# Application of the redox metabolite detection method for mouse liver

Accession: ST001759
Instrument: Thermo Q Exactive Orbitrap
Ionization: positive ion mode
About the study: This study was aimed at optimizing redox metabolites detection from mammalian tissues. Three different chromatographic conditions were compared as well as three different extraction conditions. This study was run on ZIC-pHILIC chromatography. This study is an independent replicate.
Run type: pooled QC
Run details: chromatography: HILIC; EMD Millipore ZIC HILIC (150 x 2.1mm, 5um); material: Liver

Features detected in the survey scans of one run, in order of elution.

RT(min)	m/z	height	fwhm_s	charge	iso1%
6.13	220.199	2.2e4	14	-	-
6.15	118.096	1.1e5	9	-	-
6.15	171.076	9.7e4	18	-	-
6.15	140.068	9.4e4	18	-	-
6.15	176.139	8.0e4	26	-	-
6.15	143.081	6.6e4	12	-	-
6.15	244.932	5.0e4	107	-	-
6.15	556.441	4.9e4	194	-	-
6.15	194.022	4.6e4	18	-	-
6.15	101.060	4.1e4	191	-	-
6.15	250.051	4.0e4	20	-	-
6.15	416.214	3.8e4	21	-	-
6.15	287.221	3.7e4	84	-	-
6.15	117.139	3.7e4	38	-	-
6.15	806.567	3.6e4	18	-	-
6.15	478.388	3.3e4	15	-	-
6.15	227.043	2.8e4	14	-	-
6.15	425.364	2.7e4	92	-	-
6.15	794.720	2.4e4	21	-	-
6.18	215.158	5.0e4	352	-	-
6.18	174.992	4.4e4	149	-	-
6.18	118.065	4.3e4	23	-	-
6.18	332.005	4.1e4	51	-	-
6.18	358.201	3.9e4	27	-	-
6.18	448.350	3.7e4	176	-	-
6.18	822.752	3.1e4	56	-	-
6.18	172.141	3.0e4	161	-	-
6.18	185.092	3.0e4	20	-	-
6.18	336.105	2.3e4	29	-	-
6.20	234.144	9.6e4	18	-	-
6.20	129.066	8.0e4	21	-	-
6.20	102.055	4.6e4	26	-	-
6.20	146.060	4.2e4	11	-	-
6.20	170.970	4.1e4	15	-	-
6.20	195.088	3.2e4	36	-	-
6.20	221.138	2.4e4	12	-	-
6.23	155.107	5.0e4	314	-	-
6.23	229.235	4.2e4	314	-	-
6.23	247.226	3.8e4	39	-	-
6.23	144.081	2.6e4	11	-	-
6.23	445.120	2.6e4	12	-	-
6.25	684.612	4.1e4	95	-	-
6.25	237.169	3.8e4	94	-	-
6.25	476.321	3.7e4	21	-	-
6.25	192.050	3.5e4	20	-	-
6.25	278.269	3.4e4	154	-	-
6.25	252.123	3.4e4	21	-	-
6.25	226.097	3.1e4	136	-	-
6.25	836.766	2.9e4	18	-	-
6.25	169.086	2.6e4	30	-	-
6.25	490.400	2.4e4	20	-	-
6.25	185.154	2.3e4	12	-	-
6.25	152.071	2.0e4	21	-	-
6.28	233.003	7.0e4	15	-	-
6.28	169.170	3.3e4	86	-	-
6.28	91.054	2.6e4	32	-	-
6.28	109.101	2.6e4	21	-	-
6.28	376.305	2.5e4	12	-	-
6.28	337.143	2.4e4	23	-	-
6.30	98.984	5.2e4	12	-	-
6.30	157.134	3.1e4	8	-	-
6.30	203.103	2.6e4	15	-	-
6.30	159.092	2.4e4	14	-	-
6.30	654.565	2.4e4	11	-	-
6.33	256.175	2.1e4	32	-	-
6.35	176.128	2.9e4	12	-	-
6.35	161.092	2.3e4	26	-	-
6.35	316.188	2.2e4	12	-	-
6.35	164.136	2.1e4	12	-	-
6.38	114.055	2.2e4	27	-	-
6.38	900.799	2.0e4	20	-	-
6.38	906.843	1.9e4	12	-	-
6.40	334.338	2.0e4	11	-	-
6.40	378.357	1.9e4	15	-	-
6.40	193.122	1.9e4	17	-	-
6.43	201.087	5.4e4	21	-	-
6.43	218.113	4.4e4	12	-	-
6.43	316.175	4.3e4	18	-	-
6.43	131.086	2.6e4	23	-	-
6.43	103.956	2.5e4	41	-	-
6.43	874.783	2.2e4	38	-	-
6.43	580.322	2.0e4	12	-	-
6.43	164.107	2.0e4	11	-	-
6.45	295.128	3.5e4	21	-	-
6.45	193.159	2.3e4	59	-	-
6.45	144.175	2.3e4	23	-	-
6.45	230.175	2.1e4	21	-	-
6.45	162.112	1.9e4	8	-	-
6.45	522.384	1.8e4	12	-	-
6.45	229.086	1.8e4	17	-	-
6.48	838.162	5.3e4	21	-	-
6.48	214.191	2.4e4	15	-	-
6.48	759.220	2.1e4	26	-	-
6.48	140.959	2.0e4	14	-	-
6.48	153.127	2.0e4	24	-	-
6.50	685.202	3.1e4	181	-	-
6.50	239.128	2.4e4	39	-	-
6.53	244.093	3.9e4	23	-	-
6.53	293.195	2.3e4	27	-	-
6.53	682.596	2.0e4	15	-	-
